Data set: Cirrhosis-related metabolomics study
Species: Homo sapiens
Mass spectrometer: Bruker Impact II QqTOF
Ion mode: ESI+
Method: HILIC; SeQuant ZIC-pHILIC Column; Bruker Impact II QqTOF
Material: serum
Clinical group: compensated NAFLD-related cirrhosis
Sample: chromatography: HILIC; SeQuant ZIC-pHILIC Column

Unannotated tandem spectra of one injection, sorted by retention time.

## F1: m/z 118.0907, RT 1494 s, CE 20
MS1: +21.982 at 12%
118.0906 100

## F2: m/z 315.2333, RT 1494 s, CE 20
315.2386 100

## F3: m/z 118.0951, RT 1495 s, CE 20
118.0912 100

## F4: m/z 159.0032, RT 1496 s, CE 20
98.9784 100

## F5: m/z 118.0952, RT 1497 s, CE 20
118.0906 100

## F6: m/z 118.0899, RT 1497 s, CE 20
118.0909 100

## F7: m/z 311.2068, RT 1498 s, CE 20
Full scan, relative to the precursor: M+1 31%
311.2075 100

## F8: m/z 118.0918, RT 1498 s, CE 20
118.0913 100

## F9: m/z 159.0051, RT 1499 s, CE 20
98.9789 100

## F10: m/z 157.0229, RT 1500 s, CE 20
98.9787 100

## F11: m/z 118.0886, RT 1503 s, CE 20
118.0906 100

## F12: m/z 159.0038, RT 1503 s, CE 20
98.9787 100

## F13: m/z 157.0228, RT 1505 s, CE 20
98.9789 100

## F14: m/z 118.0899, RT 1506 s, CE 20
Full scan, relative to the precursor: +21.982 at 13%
118.0904 100

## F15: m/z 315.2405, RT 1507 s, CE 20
315.2393 100

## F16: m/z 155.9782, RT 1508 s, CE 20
98.9794 100

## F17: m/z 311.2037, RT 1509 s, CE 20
311.2081 100

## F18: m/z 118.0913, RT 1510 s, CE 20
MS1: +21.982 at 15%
118.0905 100

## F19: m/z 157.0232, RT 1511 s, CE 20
98.9787 100

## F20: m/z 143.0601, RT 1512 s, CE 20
83.0251 100

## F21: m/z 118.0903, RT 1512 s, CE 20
118.0909 100

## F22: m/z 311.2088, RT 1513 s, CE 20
311.2096 100

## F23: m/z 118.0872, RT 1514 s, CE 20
118.0901 100

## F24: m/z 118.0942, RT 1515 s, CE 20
118.0907 100

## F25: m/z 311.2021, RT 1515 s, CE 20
223.1190 100

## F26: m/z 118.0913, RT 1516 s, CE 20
118.0919 100

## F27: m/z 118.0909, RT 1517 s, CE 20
118.0909 100

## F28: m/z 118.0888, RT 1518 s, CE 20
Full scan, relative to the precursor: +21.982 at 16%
118.0912 100

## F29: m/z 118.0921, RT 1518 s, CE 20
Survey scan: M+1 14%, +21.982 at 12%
118.0904 100

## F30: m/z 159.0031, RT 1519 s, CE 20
98.9795 100
